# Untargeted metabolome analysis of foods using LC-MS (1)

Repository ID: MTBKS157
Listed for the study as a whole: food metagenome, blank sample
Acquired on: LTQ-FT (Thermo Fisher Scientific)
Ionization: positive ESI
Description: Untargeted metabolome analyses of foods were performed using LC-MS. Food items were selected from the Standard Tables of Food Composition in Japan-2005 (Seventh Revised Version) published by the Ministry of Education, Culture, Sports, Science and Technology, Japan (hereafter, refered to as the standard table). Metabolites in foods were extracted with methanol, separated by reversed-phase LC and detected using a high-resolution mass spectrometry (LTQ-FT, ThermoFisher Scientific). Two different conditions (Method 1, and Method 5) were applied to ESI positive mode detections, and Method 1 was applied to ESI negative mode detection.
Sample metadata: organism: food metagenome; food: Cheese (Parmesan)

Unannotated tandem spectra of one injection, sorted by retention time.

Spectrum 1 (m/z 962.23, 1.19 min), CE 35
very strong, over 50%: [575.3861]

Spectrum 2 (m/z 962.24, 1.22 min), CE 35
very strong, over 50%: [754.7078]

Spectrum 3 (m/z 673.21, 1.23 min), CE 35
very strong, over 50%: [558.0224]

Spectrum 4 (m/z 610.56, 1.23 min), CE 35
very strong, over 50%: [385.0887]

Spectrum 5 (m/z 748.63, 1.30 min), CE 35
very strong, over 50%: [377.6498]

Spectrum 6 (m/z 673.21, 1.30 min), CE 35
very strong, over 50%: [476.8636]
strong, 20 to 50%: [424.1520; 645.1998; 491.8230]

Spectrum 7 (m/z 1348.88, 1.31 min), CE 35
very strong, over 50%: [972.0471; 1218.0801]

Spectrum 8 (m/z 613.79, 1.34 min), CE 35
very strong, over 50%: [581.5233]

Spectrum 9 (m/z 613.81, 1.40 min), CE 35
very strong, over 50%: [423.7424]

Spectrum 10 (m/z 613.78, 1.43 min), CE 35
very strong, over 50%: [579.2419]
strong, 20 to 50%: [506.6351]

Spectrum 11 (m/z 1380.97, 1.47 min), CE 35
very strong, over 50%: [613.1288; 1073.3589; 1145.0852; 986.6409]
strong, 20 to 50%: [858.2172]

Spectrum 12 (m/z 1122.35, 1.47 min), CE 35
very strong, over 50%: [308.5054; 361.1968]
strong, 20 to 50%: [748.3857]
